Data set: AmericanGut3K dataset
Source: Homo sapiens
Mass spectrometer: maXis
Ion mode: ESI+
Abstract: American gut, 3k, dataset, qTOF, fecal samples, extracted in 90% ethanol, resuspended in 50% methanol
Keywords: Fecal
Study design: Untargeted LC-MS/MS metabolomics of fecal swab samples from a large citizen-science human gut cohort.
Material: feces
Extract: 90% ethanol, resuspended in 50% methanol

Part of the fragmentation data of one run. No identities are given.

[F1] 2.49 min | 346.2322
89.0587 / 2546
133.0853 / 3335
177.1114 / 1432
327.2013 / 9999
328.2041 / 2551
329.2078 / 598
344.2282 / 826

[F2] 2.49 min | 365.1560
251.0822 / 957
261.1294 / 442
275.1095 / 407
276.1147 / 526
305.1342 / 419
337.7633 / 502
363.1637 / 9999
365.1595 / 7870

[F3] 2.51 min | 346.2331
89.0589 / 2453
133.0852 / 3383
177.1117 / 1586
221.1375 / 420
327.2012 / 9999
328.2046 / 2396
329.2062 / 495
344.2281 / 711

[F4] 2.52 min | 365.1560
305.1573 / 1836
363.1624 / 9999
365.1555 / 3396

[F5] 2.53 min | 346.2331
89.0588 / 4072
133.0856 / 3869
177.1118 / 1687
327.2012 / 9999
328.2046 / 2644
329.2075 / 465
344.2293 / 630

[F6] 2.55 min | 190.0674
126.0421 / 1216
130.0733 / 653
134.0984 / 1365
146.0424 / 1127
148.0593 / 1127
161.0655 / 4748
167.0347 / 920
176.0446 / 861
190.0684 / 9999

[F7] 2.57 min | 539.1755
174.0900 / 885
177.1203 / 774
191.1553 / 708
193.1256 / 973
213.1111 / 818
215.1382 / 796
243.0885 / 686
331.0079 / 730
377.1397 / 1194
391.2203 / 1017
419.2204 / 1040
423.1248 / 686
451.4916 / 752
475.1944 / 686
492.1126 / 708
492.2194 / 686
516.1060 / 730
539.1713 / 9999

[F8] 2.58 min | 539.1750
144.0821 / 588
186.0871 / 588
243.0900 / 724
274.1824 / 701
294.0499 / 679
298.1375 / 679
336.0504 / 656
348.8808 / 611
377.1428 / 860
397.1680 / 769
399.2227 / 611
419.2200 / 1538
439.2476 / 656
519.2754 / 814
536.1154 / 882
537.2390 / 679
537.3096 / 792
539.1750 / 9999

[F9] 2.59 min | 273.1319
84.9614 / 703
114.0520 / 729
160.1090 / 677
171.0600 / 677
180.1592 / 964
182.0815 / 1302
194.0972 / 1042
205.0836 / 755
207.0506 / 651
207.9633 / 677
212.1386 / 1328
217.0853 / 703
230.9890 / 755
232.1361 / 1380
233.0909 / 703
234.0308 / 807
244.1086 / 833
273.1287 / 9999

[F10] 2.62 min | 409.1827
80.0467 / 196
86.1000 / 196
133.0639 / 251
151.0433 / 214
189.0452 / 239
207.0243 / 251
229.1201 / 245
241.1302 / 214
275.1137 / 545
277.0968 / 422
326.0651 / 288
359.2350 / 281
370.2401 / 208
407.1891 / 4834
407.6784 / 300
409.1841 / 9999

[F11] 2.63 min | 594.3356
89.0606 / 1003
133.0879 / 5517
177.1145 / 3120
231.1165 / 1003
244.1355 / 1365
312.0502 / 1197
359.8021 / 1308
361.9921 / 975
415.2527 / 9999
416.2150 / 1086
416.2587 / 2088
481.2702 / 1225
527.7162 / 1421
532.1741 / 975
575.2257 / 1003
578.2056 / 1142
591.2816 / 1058
594.3320 / 5097

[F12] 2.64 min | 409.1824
349.1841 / 1049
407.1877 / 9999
409.1846 / 6381

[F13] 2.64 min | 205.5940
84.0785 / 556
84.9598 / 854
107.0488 / 491
113.0351 / 641
113.0588 / 534
119.0024 / 513
126.0475 / 534
139.0520 / 2051
145.0119 / 705
148.0513 / 1730
149.1373 / 662
161.0636 / 8520
163.0257 / 2755
181.0359 / 3118
183.0767 / 9999
183.9678 / 534
189.0391 / 1111
197.9534 / 918

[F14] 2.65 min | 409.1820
349.1818 / 976
407.1887 / 9999
409.1842 / 1791

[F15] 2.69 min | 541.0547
116.0253 / 478
156.0108 / 3589
157.0140 / 432
268.1241 / 432
271.0333 / 9999
272.0316 / 1244
273.0334 / 1100
507.4985 / 554

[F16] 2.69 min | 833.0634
293.0134 / 9999
294.0157 / 1730
295.0096 / 737
311.0258 / 568
563.0382 / 2350
564.0499 / 546
565.0324 / 698

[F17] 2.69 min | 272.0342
92.0486 / 1103
108.0435 / 1162
116.0272 / 480
156.0110 / 9999
157.0138 / 859
272.0354 / 635

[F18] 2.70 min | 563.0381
293.0138 / 9999
294.0105 / 1658
295.0120 / 1170
311.0221 / 1120

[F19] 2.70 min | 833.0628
293.0140 / 9999
294.0145 / 1428
295.0125 / 761
311.0249 / 650
563.0406 / 1793

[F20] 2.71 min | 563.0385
293.0155 / 9999
294.0174 / 1733
295.0032 / 1356
311.0227 / 985

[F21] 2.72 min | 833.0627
85.0635 / 558
281.1520 / 612
293.0117 / 9999
294.0045 / 2500
295.0158 / 2068
295.0755 / 648
311.0229 / 1493
318.1655 / 594
363.0912 / 521
387.2221 / 558
427.0719 / 756
563.0325 / 2481
573.5836 / 756
634.5663 / 629
679.9966 / 665
697.0416 / 539
757.6424 / 576
829.0517 / 594

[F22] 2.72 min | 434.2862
89.0588 / 2585
133.0854 / 3244
177.1119 / 1770
221.1381 / 609
415.2543 / 9999
416.2575 / 2457
417.2589 / 425
432.2809 / 3120

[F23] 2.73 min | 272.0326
92.0483 / 1207
108.0439 / 2077
116.0275 / 521
156.0113 / 9999
157.0133 / 446
158.0084 / 462

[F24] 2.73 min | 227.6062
110.1090 / 734
139.0209 / 500
139.0518 / 1031
145.0071 / 547
149.0099 / 594
152.0742 / 719
161.0640 / 4498
163.0288 / 3562
176.0671 / 500
181.0392 / 812
183.0771 / 3327
189.0408 / 1983
205.0442 / 687
205.0904 / 9999
207.0538 / 3123
208.1148 / 578
219.0819 / 500
224.0763 / 859

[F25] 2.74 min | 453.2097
350.2270 / 193
409.1711 / 193
451.1209 / 216
451.2141 / 4648
453.2099 / 9999

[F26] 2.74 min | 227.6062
84.0471 / 703
85.0162 / 875
126.0428 / 635
131.0839 / 1029
145.0168 / 2007
145.1093 / 720
161.0648 / 4014
163.0277 / 1234
167.1074 / 686
181.0357 / 1200
183.0793 / 4852
189.0429 / 1389
191.1109 / 926
205.0913 / 9999
207.0550 / 3206
216.9759 / 789
225.0613 / 1817
226.1040 / 652

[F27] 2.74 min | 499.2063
172.0722 / 1571
187.1110 / 1062
204.0690 / 840
207.0549 / 1394
233.0740 / 1460
251.0816 / 3784
277.1002 / 1770
303.1295 / 774
321.1313 / 686
365.1366 / 1283
390.1090 / 752
415.0481 / 730
453.2015 / 9999
454.1974 / 1549
479.1831 / 752
479.2487 / 907
497.2387 / 1925
499.2086 / 1062

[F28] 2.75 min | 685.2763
133.0829 / 1372
145.1000 / 748
177.1129 / 3066
227.1072 / 1795
257.1320 / 1097
261.1300 / 798
328.1967 / 948
412.8644 / 748
415.2534 / 9999
416.2558 / 2020
436.1275 / 948
492.0656 / 748
553.0892 / 848
604.5875 / 848
612.7358 / 798
671.3347 / 748
672.3237 / 773
683.2168 / 748

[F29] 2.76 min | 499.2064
118.0614 / 518
139.1211 / 544
181.0337 / 505
207.0508 / 1049
215.1348 / 1036
233.0684 / 611
251.0745 / 651
267.0903 / 518
277.0948 / 1288
313.1265 / 505
386.9570 / 584
409.1797 / 1142
452.8620 / 544
453.2002 / 9999
454.2020 / 731
455.1986 / 903
497.1723 / 637
497.2493 / 1407

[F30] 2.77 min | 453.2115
393.2104 / 1067
451.2150 / 9999
453.2118 / 1385

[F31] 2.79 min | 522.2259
136.0733 / 983
205.1377 / 1193
206.1153 / 2888
234.1272 / 732
264.1188 / 1025
276.2069 / 1444
294.2129 / 1234
298.1161 / 816
331.0810 / 732
332.0144 / 753
371.1902 / 816
407.6776 / 795
442.2701 / 9999
443.2793 / 1882
503.2854 / 900
507.4965 / 1297
520.2029 / 962
520.2924 / 816

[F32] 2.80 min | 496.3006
127.0378 / 953
155.1193 / 827
211.0779 / 1367
213.0976 / 971
225.0930 / 3416
229.2006 / 1151
253.0862 / 3003
271.0971 / 990
350.1750 / 881
379.2036 / 917
421.2175 / 2015
452.2601 / 1025
466.2712 / 5000
467.2693 / 1834
478.2526 / 1025
479.2633 / 1133
494.3011 / 846
496.3020 / 9999

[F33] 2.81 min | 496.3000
100.0759 / 693
112.1140 / 915
155.1188 / 1228
213.0913 / 758
225.0902 / 2914
253.0866 / 1268
350.1753 / 954
367.2153 / 797
421.2121 / 2456
429.1300 / 627
442.4680 / 627
452.2607 / 1398
466.2724 / 2967
467.2770 / 2260
478.2644 / 1345
479.2718 / 667
493.2896 / 667
496.2979 / 9999

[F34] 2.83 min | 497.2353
129.1379 / 439
155.1178 / 480
225.0897 / 1024
253.0843 / 637
421.2130 / 1040
466.2731 / 806
478.2735 / 435
495.2424 / 3484
495.2965 / 9999
497.2351 / 7319

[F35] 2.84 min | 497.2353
213.0916 / 470
225.0909 / 1454
253.0921 / 438
350.1731 / 518
421.2111 / 513
466.2706 / 1449
478.2740 / 620
494.2892 / 417
495.1779 / 737
495.2407 / 7177
495.3004 / 9682
497.2354 / 9999

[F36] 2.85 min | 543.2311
189.0388 / 561
233.0692 / 1012
237.0384 / 588
251.0809 / 1902
275.0079 / 479
277.0833 / 588
295.1078 / 711
303.1193 / 848
346.9426 / 520
453.1953 / 575
464.2448 / 493
488.2448 / 575
497.2312 / 9999
498.2311 / 889
499.2332 / 998
502.2385 / 588
541.2146 / 506
541.2826 / 1163

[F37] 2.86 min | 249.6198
112.1103 / 1091
145.0156 / 1389
155.1154 / 1547
161.0647 / 1746
163.0271 / 1686
181.0227 / 1468
183.0754 / 4940
184.0792 / 1171
189.0432 / 3531
196.0800 / 1190
205.0879 / 2598
207.0542 / 4742
218.1035 / 1190
225.0910 / 5971
227.1038 / 9999
229.2030 / 1131
233.0650 / 3809
241.0381 / 1428

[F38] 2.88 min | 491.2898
87.0422 / 924
89.0589 / 2186
103.0380 / 2832
131.0703 / 492
133.0847 / 2976
147.0636 / 702
177.1112 / 2071
191.0855 / 452
235.1141 / 779
427.2531 / 485
437.2336 / 692
473.2586 / 9999
474.2646 / 2065
491.2891 / 1795

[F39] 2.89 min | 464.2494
86.0925 / 355
89.0628 / 366
133.0559 / 378
133.0853 / 1180
205.1969 / 493
217.0834 / 378
223.1273 / 378
239.0982 / 424
247.7232 / 435
259.0431 / 366
265.1038 / 412
271.1367 / 424
275.1467 / 481
340.0245 / 470
373.0869 / 355
453.6731 / 504
462.2809 / 515
464.2516 / 9999

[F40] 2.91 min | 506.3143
89.0598 / 5097
103.0376 / 7201
131.0711 / 5000
133.0865 / 4250
177.1103 / 3650
279.1424 / 2250
283.1089 / 2099
283.1721 / 2199
295.1720 / 2049
323.1728 / 2199
327.2025 / 2949
371.2218 / 3349
441.2306 / 2900
457.1953 / 4299
503.3109 / 2300
504.2663 / 6249
504.3051 / 2250
506.3165 / 9999

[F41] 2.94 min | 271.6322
139.0504 / 742
145.0179 / 2029
161.0664 / 1782
163.0294 / 1818
174.0735 / 1361
183.0813 / 1411
185.8643 / 730
196.0853 / 1843
205.0913 / 804
207.0537 / 4381
218.0993 / 2041
225.0632 / 1027
227.1041 / 2734
233.0699 / 3166
249.1168 / 9999
250.1198 / 829
251.0793 / 2610
252.0793 / 841

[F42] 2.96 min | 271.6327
89.0572 / 1448
126.0414 / 805
161.0661 / 1207
163.0276 / 1770
175.0327 / 966
183.0802 / 1951
189.0438 / 1327
196.0864 / 1750
205.0937 / 2353
207.0546 / 5994
218.0960 / 1448
225.0637 / 2152
227.1082 / 2353
233.0667 / 3158
234.0745 / 825
240.1166 / 1267
249.1169 / 9999
251.0793 / 6535

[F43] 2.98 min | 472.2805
86.0962 / 599
110.9903 / 501
120.0772 / 474
129.1469 / 487
137.0581 / 1449
187.1087 / 724
206.1177 / 1560
236.1270 / 1658
248.0591 / 487
276.2054 / 766
277.1974 / 1128
296.1347 / 487
306.2098 / 668
307.2025 / 474
368.0542 / 571
455.2495 / 710
459.2793 / 905
472.2833 / 9999

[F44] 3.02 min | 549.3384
87.0431 / 490
89.0588 / 6303
90.0616 / 469
131.0690 / 400
133.0853 / 9189
134.0880 / 531
175.0963 / 503
177.1119 / 5112
178.1157 / 502
221.1379 / 1894
265.1635 / 703
283.1749 / 475
309.1903 / 489
327.1991 / 453
353.2170 / 549
503.3077 / 633
547.3315 / 9999
549.3369 / 629

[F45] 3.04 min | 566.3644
89.0588 / 1968
133.0853 / 2247
177.1118 / 1211
221.1376 / 461
547.3326 / 6166
548.3358 / 1495
564.3588 / 9999
566.3637 / 582

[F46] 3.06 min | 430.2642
87.0432 / 9540
89.0566 / 1477
133.0856 / 1697
169.1012 / 718
177.1161 / 2514
200.0787 / 738
206.0516 / 839
213.0464 / 718
219.1239 / 1197
263.1580 / 1377
318.1121 / 659
318.9223 / 918
413.2389 / 9999
414.2077 / 1138
414.2436 / 2614
415.2510 / 1357
428.2405 / 718
430.2658 / 5029

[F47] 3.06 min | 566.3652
89.0589 / 2658
133.0853 / 3003
177.1117 / 1089
547.3318 / 6201
548.3342 / 1561
564.3586 / 9999
566.3639 / 619

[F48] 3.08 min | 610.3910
89.0587 / 2391
133.0854 / 2790
177.1119 / 1100
591.3593 / 4231
592.3627 / 1302
608.3854 / 9999
610.3912 / 682

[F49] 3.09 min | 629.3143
207.0772 / 198
408.0918 / 284
453.0468 / 222
498.2575 / 183
582.9886 / 212
585.2834 / 347
627.3192 / 4411
629.3145 / 9999

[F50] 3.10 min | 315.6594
89.0599 / 1688
133.0841 / 950
144.0783 / 852
145.0170 / 609
163.0287 / 1006
166.0919 / 1218
177.1097 / 990
199.1240 / 609
207.0500 / 1064
218.0943 / 739
233.0706 / 1445
251.0801 / 706
252.0897 / 682
277.0953 / 1064
278.0999 / 868
293.1507 / 1250
307.1725 / 788
315.6584 / 9999

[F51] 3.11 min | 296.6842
80.0537 / 2295
87.0583 / 552
89.0591 / 9999
102.0677 / 4321
124.0803 / 1628
133.0847 / 8598
135.1188 / 538
146.0979 / 510
155.0989 / 2705
159.1170 / 623
163.0390 / 496
174.1180 / 496
177.1135 / 4545
178.1140 / 920
193.1171 / 595
199.1232 / 1161
221.1378 / 1544
265.1688 / 609

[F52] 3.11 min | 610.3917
89.0588 / 1667
133.0854 / 1881
177.1119 / 897
591.3585 / 4299
592.3619 / 1273
608.3850 / 9999
610.3898 / 606

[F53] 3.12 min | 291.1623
97.0734 / 585
98.0589 / 607
113.0916 / 428
114.1030 / 1237
131.1299 / 1181
147.1275 / 821
175.0366 / 619
179.0870 / 416
208.0835 / 394
235.0768 / 416
253.0795 / 619
261.0582 / 428
261.1263 / 529
262.0621 / 394
267.1010 / 1001
278.0580 / 945
279.0601 / 1158
291.1658 / 9999

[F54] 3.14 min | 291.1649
89.0605 / 331
115.0837 / 377
131.1298 / 1784
157.1064 / 646
173.0604 / 415
200.1189 / 292
230.0458 / 369
234.0666 / 338
236.0783 / 354
250.0591 / 308
269.1217 / 315
270.1299 / 384
271.1428 / 323
278.0612 / 731
283.1526 / 338
289.0430 / 400
289.1235 / 423
291.1649 / 9999

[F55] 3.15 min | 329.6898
89.0585 / 5351
133.0870 / 6269
144.0507 / 625
144.0775 / 7426
157.1074 / 570
161.0224 / 717
166.0898 / 9999
173.0752 / 607
177.1144 / 1672
179.1272 / 735
188.0698 / 680
188.1042 / 6523
210.1178 / 2096
221.1377 / 1709
232.1296 / 1544
233.0877 / 919
255.2316 / 588
320.1637 / 809

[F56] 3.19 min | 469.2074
98.0588 / 719
140.0810 / 336
157.1095 / 850
207.0813 / 682
236.0744 / 242
253.0821 / 262
262.0594 / 238
263.0721 / 242
265.0859 / 272
267.1000 / 443
269.1203 / 238
293.0785 / 390
295.0960 / 1774
296.1006 / 437
313.1074 / 423
321.0673 / 245
425.2144 / 306
469.2093 / 9999

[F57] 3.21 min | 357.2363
89.0590 / 9999
133.0860 / 9311
144.0774 / 936
155.0988 / 1824
166.0904 / 1610
177.1119 / 5263
188.1041 / 793
199.1255 / 2090
221.1404 / 3635
233.0732 / 840
243.1555 / 1398
251.0766 / 977
265.1657 / 1296
340.2119 / 4357
340.7092 / 1877
348.7184 / 882
349.2156 / 805
351.1992 / 929

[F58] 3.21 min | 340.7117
80.0542 / 1640
87.0426 / 920
89.0585 / 8842
90.0629 / 576
102.0668 / 2531
124.0803 / 2541
133.0858 / 9999
134.0885 / 514
142.0881 / 406
146.0950 / 1329
155.0989 / 2946
177.1115 / 4265
199.1261 / 1633
221.1375 / 854

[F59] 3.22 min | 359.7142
89.0585 / 9999
90.0621 / 987
133.0853 / 6044
144.0782 / 4267
166.0898 / 2651
177.1122 / 2942
183.0786 / 816
188.1041 / 2920
199.1264 / 1460
210.1174 / 2152
221.1370 / 966
232.1280 / 1160
251.0815 / 799
254.1430 / 1191
337.1722 / 875
340.7140 / 1910
351.2012 / 3506
351.7046 / 1337

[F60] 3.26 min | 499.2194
87.0425 / 683
133.0829 / 650
157.1073 / 1949
158.1140 / 507
175.1064 / 518
177.1090 / 507
265.0844 / 595
307.0963 / 782
325.1095 / 2092
337.0748 / 628
343.1183 / 639
344.1176 / 441
351.0846 / 1123
369.1089 / 463
391.0661 / 628
462.0318 / 507
492.0815 / 474
499.2184 / 9999
